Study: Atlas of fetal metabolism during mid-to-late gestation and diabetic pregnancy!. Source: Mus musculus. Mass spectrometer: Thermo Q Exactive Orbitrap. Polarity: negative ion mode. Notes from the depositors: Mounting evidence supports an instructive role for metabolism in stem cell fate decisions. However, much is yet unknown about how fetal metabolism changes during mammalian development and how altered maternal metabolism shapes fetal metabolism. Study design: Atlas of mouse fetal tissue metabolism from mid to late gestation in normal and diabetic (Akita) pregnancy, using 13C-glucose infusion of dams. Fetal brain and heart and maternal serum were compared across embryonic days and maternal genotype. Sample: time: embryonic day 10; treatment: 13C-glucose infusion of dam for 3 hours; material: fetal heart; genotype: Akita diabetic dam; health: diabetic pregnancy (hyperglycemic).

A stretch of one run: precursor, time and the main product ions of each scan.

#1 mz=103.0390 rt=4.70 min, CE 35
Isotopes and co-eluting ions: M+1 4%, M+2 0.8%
57.0333 7
59.0126 100
59.0238 18
73.0283 70
103.0389 35

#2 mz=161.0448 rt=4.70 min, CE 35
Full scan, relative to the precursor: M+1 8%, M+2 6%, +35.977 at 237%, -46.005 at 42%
61.9871 39
62.0106 12
70.0286 17
71.0319 15
75.0074 10
89.0233 31
96.9651 28
101.0234 32
119.0242 100
141.9804 11

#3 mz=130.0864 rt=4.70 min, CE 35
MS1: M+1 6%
84.0809 1
130.0864 100

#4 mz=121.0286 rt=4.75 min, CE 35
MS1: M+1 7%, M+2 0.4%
55.9636 1
93.0337 7
108.0206 2
121.0285 100

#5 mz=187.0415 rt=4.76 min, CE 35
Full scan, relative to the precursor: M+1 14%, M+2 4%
56.0869 1
58.0284 2
61.9872 11
71.0125 3
115.0199 47
125.0712 4
125.0962 4
127.0502 3
140.9118 4
143.0705 2
143.1064 2
145.0611 4
167.1465 1
187.0414 100

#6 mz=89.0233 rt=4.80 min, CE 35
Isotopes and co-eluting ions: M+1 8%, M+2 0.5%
58.9480 1
71.0127 3
87.0078 1
89.0233 100

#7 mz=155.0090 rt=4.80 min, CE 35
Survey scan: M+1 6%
111.0190 100

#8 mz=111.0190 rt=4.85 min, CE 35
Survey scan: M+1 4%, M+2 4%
67.0289 7
68.0126 4
80.0457 3
111.0190 100

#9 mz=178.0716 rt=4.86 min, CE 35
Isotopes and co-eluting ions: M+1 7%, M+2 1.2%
60.9919 100
116.0707 6

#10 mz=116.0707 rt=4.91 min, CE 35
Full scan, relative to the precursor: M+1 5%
55.9099 3
59.9841 100
71.0127 4
72.0443 9
74.0236 60
86.0238 15
88.0822 3
98.0235 8
116.0706 36

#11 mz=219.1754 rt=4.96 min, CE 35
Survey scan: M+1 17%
219.0793 1
219.1190 1
219.1411 1
219.1754 100
219.2123 1
219.2175 1
219.2593 1

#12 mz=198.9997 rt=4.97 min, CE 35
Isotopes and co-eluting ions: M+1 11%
58.9927 20
68.9946 23
70.0286 15
112.0757 2
128.9959 100
130.9911 2
137.0709 3
146.9867 14
155.0817 3
155.1067 3
181.1339 5

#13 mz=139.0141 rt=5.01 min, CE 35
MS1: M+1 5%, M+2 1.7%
67.0290 8
94.9997 2
95.0240 100

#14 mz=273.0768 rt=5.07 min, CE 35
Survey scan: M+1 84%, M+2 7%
61.9872 100

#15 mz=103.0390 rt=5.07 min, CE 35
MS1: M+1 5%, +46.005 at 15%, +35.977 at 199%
50.8807 3
53.3571 4
60.0079 100
72.0081 6

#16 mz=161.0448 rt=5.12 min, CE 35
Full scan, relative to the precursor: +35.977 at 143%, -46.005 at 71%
56.9811 8
61.9871 39
73.0281 13
96.9649 15
119.0241 100
139.0296 10

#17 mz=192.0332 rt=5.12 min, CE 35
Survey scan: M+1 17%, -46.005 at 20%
57.8490 17
61.9870 30
74.1540 18
75.0077 100
108.0120 20
124.7832 18
171.6342 21

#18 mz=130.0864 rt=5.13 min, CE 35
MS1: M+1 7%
86.0601 1
112.0393 1
130.0864 100

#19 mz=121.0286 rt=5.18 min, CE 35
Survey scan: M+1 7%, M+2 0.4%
71.0126 4
93.0335 6
108.0207 2
121.0285 100

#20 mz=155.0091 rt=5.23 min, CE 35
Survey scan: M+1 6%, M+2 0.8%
84.0080 7
111.0191 100
137.9824 9
155.0093 8

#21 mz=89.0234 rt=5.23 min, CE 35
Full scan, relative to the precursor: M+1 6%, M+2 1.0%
59.0126 55
72.9914 28
74.9896 100
75.9610 27

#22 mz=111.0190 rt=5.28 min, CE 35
57.3707 9
63.2176 12
67.0290 13
80.5685 10
89.1385 11
111.0192 100

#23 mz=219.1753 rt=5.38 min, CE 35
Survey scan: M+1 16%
219.0835 1
219.1319 1
219.1409 1
219.1754 100
219.2198 1
219.2549 1

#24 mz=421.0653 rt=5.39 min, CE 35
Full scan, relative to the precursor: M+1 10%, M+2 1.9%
62.9629 15
80.9734 3
199.0373 100

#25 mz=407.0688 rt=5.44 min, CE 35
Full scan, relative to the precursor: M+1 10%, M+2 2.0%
62.9629 54
78.9580 2
80.9735 19
151.0160 3
181.0272 4
199.0373 72
207.0241 7
225.0339 5
270.9953 11
279.1258 4
325.0877 21
343.0531 2
343.0976 100
389.0585 17

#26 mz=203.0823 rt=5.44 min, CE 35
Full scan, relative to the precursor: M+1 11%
62.9629 26
72.0079 32
74.0235 36
80.9735 6
87.0554 9
88.0393 11
96.0080 3
114.0187 3
116.0496 100
142.0652 24
159.0921 17
185.0568 4
186.0557 6
203.0821 47

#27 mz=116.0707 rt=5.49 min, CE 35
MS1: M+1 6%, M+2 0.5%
74.0235 1
98.0240 1
116.0707 100

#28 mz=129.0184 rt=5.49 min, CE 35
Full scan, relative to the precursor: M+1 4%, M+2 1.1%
57.0334 34
58.9927 100
67.0177 72
68.9946 90
83.0129 3
85.0285 21
99.0072 3
129.0183 10

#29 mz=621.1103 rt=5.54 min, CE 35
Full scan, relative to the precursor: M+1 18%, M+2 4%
62.9629 5
199.0374 100
421.0617 3

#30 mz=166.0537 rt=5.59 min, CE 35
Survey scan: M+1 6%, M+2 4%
68.9946 10
81.9520 100
97.9966 8

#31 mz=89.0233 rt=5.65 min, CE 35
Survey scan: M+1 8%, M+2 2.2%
59.0125 46
66.0105 14
72.9919 28
74.9896 100
89.0229 14

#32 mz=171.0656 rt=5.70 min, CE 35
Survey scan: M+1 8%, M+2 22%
58.0285 10
78.9576 3
96.0077 9
111.0553 15
111.0804 6
114.0188 5
127.0503 8
129.0912 11
137.8214 3
148.8510 3
154.9468 100
154.9590 13
155.0458 20

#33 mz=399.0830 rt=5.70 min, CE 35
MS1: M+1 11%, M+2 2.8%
62.9629 15
80.9734 3
199.0373 100

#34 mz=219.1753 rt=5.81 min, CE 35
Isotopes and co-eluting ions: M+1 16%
219.0904 1
219.1322 1
219.1392 1
219.1754 100
219.2695 1

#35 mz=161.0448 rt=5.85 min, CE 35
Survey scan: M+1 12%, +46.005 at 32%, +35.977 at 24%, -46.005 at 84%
81.9658 30
88.8859 28
96.9650 72
117.0552 34
119.0243 100
135.9435 39

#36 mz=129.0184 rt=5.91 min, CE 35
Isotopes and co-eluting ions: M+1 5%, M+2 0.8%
55.0177 3
57.0334 44
58.9927 97
67.0177 100
68.9946 81
71.0128 4
83.0125 5
85.0284 22
85.0648 3
85.0797 2
102.9555 2
117.1258 3
129.0181 8

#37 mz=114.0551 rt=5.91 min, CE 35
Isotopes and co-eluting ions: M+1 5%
66.0337 1
86.0234 1
114.0550 100

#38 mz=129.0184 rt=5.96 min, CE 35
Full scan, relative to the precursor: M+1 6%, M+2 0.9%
59.0241 5
85.0650 8
87.0440 19
88.0393 100
112.8974 5
114.0191 10

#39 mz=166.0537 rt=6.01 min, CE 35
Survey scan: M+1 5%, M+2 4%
79.9562 33
80.9639 3
166.0536 100

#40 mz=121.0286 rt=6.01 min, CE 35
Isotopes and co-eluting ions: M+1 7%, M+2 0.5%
93.0334 7
94.9920 4
108.0211 2
121.0286 100

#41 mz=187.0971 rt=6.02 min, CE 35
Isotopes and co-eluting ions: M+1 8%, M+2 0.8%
97.0649 5
123.0807 2
125.0962 100
143.0702 4
143.1066 4
145.0975 8
187.0955 31

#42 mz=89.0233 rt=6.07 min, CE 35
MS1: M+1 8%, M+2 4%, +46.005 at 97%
54.1541 11
59.0126 32
66.7868 12
72.9918 25
74.9896 100
86.6789 14
87.3843 13

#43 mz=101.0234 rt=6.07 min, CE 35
56.9946 100
57.0333 4
59.0127 2
60.9919 61
71.0127 2
99.0416 7

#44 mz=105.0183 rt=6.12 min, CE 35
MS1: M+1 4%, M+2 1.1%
59.0127 9
61.0088 2
72.9919 54
75.0076 11
105.0182 100

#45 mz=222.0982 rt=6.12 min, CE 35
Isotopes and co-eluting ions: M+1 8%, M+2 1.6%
57.0334 11
59.0126 11
59.9841 8
60.9919 100
71.0127 12
73.0283 37
83.0126 5
87.0077 6
101.0233 32
130.0500 9
136.0143 2

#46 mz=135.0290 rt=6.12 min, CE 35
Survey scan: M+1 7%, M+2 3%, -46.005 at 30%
59.0127 3
71.0127 3
72.9920 15
75.0076 100
89.0233 4
117.0184 9
135.0290 76

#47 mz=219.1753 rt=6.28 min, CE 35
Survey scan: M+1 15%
219.0958 1
219.1183 1
219.1754 100
219.2203 1
219.2674 1

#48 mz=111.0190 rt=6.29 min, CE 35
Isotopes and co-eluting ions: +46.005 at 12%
51.5442 11
61.1787 12
67.0287 22
71.3310 15
83.0126 14
87.1444 14
111.0190 100

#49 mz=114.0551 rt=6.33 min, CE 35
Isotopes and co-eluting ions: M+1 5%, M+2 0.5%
66.0337 2
86.0235 1
112.0391 1
114.0551 100

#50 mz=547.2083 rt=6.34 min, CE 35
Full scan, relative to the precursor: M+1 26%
74.0236 16
86.0238 9
99.0553 8
128.0343 59
143.0453 100
146.0450 7
153.0663 7
160.0067 30
177.0332 11
179.0456 27
210.0882 31
254.0787 22
272.0893 24
306.0769 21

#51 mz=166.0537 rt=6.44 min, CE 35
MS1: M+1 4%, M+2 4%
79.9562 33
80.9640 3
166.0537 100

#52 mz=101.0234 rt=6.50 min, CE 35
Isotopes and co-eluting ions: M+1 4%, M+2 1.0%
56.9946 100
57.0333 3
60.9919 52
71.0128 3
99.0417 6
101.0231 3

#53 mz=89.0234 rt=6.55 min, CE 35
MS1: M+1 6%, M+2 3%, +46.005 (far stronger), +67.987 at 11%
59.0127 33
72.9919 13
74.9896 100
76.9671 11

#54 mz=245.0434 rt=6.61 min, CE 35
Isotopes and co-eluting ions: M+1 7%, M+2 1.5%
60.9919 2
78.9579 33
96.9685 3
116.0707 2
128.0345 2
152.9951 100
171.0058 46
245.0435 49

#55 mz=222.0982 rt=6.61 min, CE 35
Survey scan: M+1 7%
57.0333 9
59.0126 9
59.9840 9
60.9919 100
71.0127 11
73.0283 35
83.0127 5
87.0077 6
101.0234 35
130.0496 10
165.9500 2
166.0537 3

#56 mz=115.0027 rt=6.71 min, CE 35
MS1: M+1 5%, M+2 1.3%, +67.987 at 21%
71.0127 100
115.0027 10

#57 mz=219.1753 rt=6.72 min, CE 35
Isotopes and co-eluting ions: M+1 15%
78.9177 1
80.9156 2
148.9999 1
181.0712 2
219.1754 100

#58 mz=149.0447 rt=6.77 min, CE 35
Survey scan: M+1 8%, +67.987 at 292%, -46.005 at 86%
59.0127 4
92.9269 100
103.0022 17
121.8703 3
133.0133 11

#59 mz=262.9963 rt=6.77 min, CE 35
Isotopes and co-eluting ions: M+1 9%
78.9177 5
80.9156 100

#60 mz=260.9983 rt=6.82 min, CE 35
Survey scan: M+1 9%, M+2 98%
78.9177 100
80.9157 42

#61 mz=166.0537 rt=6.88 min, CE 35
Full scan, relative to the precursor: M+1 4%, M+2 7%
75.0077 2
76.0110 1
79.9561 34
80.9640 3
122.0318 1
122.0711 1
130.0219 1
130.0496 1
136.0067 1
148.0329 1
166.0536 100

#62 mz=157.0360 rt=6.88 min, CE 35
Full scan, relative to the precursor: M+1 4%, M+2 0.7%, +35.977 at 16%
59.0239 2
71.0238 9
97.0032 100
97.0299 2
113.0600 3
114.0299 76
140.0093 3
157.0359 8

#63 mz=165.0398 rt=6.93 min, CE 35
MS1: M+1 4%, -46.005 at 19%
68.9946 100
75.0076 2
77.0144 3
78.9577 8
79.9561 10
90.9911 2
92.9270 20
96.0191 13
124.0142 81
142.0246 5

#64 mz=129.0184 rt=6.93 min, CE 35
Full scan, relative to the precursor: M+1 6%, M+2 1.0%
71.0559 11
85.0285 18
85.0647 13
87.0440 100
88.0389 14
94.9240 29
108.8978 11

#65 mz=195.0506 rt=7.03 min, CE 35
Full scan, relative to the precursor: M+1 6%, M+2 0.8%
59.0126 10
71.0127 8
72.9919 7
75.0076 100
85.0283 5
87.0076 11
89.0233 16
99.0077 4
111.0075 4
129.0182 21
141.0182 5
159.0291 5
177.0398 27
195.0505 76

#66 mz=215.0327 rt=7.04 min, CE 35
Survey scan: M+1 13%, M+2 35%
54.4198 78
55.1233 62
55.4068 68
67.2904 76
71.0127 100
82.6318 85
85.9498 79
102.2417 84
173.5914 83
195.5621 80

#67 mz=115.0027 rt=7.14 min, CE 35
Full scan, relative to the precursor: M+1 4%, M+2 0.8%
71.0127 100
115.0027 9

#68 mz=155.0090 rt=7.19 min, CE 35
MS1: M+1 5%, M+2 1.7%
68.0130 88
94.9238 5
96.9209 3
96.9687 3
111.0190 28
111.0303 4
111.0442 3
112.0030 3
138.0377 3
155.0091 100

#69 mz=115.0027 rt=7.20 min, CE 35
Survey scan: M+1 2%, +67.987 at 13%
51.0029 4
59.0124 6
60.9919 41
71.0127 8
72.9685 18
73.0284 100
74.0234 8
74.9928 26
87.8614 5
99.0073 10

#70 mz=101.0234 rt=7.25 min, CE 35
55.0177 10
56.9946 100
57.0335 3
60.9919 51
71.0126 7
73.0284 3
83.0129 6
99.0419 7
101.0234 6

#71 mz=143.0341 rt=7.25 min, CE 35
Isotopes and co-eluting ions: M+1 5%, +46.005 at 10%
56.9946 28
59.0127 6
60.9919 5
71.0127 100
72.9919 8
83.0491 11
84.0443 11
87.0076 24
101.0598 31
101.0708 7
115.0028 51
125.0349 8
127.0501 34
128.0343 22

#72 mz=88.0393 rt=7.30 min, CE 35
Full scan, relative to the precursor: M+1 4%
71.0126 1
88.0393 100

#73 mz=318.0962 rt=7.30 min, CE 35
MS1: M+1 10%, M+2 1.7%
60.9919 27
78.9578 48
96.9685 9
122.9841 4
124.9999 38
152.9950 25
167.0106 5
171.0056 100
181.0264 6
182.0582 14
197.0216 29
226.0484 11
256.0960 3

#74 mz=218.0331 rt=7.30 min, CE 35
90.0265 26
124.0063 100
134.0381 23
208.8568 30

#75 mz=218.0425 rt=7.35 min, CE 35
66.0321 39
87.0079 41
124.0067 100
127.9981 48
209.0722 45

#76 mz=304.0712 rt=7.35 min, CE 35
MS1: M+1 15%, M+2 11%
79.9561 6
124.0063 100

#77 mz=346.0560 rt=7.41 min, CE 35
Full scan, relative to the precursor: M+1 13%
78.9579 100
96.9685 34
134.0463 14
138.9793 2
150.9794 4
192.9905 2
211.0016 2
346.0560 4

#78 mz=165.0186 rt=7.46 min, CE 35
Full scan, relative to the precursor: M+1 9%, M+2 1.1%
68.9946 100
74.0227 10
79.9563 16
89.0419 7
118.0402 6
121.0286 4
123.0336 6
150.0160 4

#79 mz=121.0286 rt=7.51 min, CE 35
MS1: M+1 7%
58.9419 1
93.0333 8
94.9919 3
108.0208 2
121.0285 100

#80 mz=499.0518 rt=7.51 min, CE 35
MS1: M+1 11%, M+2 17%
124.0064 100

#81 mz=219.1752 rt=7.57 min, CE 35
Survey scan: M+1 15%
219.0916 1
219.1306 1
219.1754 100
219.2482 1
219.2703 1

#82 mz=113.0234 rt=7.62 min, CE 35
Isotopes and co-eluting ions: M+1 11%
59.0128 3
68.9945 9
71.0126 100
71.0490 10
86.0319 3
87.0073 3

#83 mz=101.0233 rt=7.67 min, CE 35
55.0177 5
56.9946 100
57.0333 3
60.9919 59
71.0127 6
75.0099 2
83.0125 6
99.0418 6
101.0229 4

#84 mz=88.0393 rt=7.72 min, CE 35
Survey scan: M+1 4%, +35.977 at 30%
88.0158 1
88.0393 100
88.0606 2
88.0733 1

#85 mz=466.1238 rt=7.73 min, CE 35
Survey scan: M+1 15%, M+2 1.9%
79.9561 3
124.0064 100

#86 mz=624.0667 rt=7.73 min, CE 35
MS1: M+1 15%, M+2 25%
124.0064 100
249.0222 10

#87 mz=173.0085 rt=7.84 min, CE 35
57.0335 4
71.0125 15
73.0282 4
83.0490 6
85.0646 10
99.0076 17
102.0337 17
111.0078 99
111.0438 17
111.0804 8
129.0184 4
129.0547 35
154.9467 100
155.0344 5

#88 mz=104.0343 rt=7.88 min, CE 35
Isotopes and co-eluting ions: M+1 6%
60.0079 32
72.0079 100
74.0236 98
104.0342 64

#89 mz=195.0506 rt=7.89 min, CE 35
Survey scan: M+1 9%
59.0125 7
71.0127 7
72.9919 11
75.0076 100
85.0281 11
87.0078 11
89.0232 10
99.0076 7
107.0490 7
129.0184 38
159.0291 7
176.8951 8
177.0412 10
195.0505 81

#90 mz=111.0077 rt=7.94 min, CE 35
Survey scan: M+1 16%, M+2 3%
68.9946 100
69.0331 8
84.0206 8
85.0283 28
95.0238 12

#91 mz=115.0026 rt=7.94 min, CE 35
60.9919 82
72.9685 35
73.0283 100
74.9927 37
102.1016 8
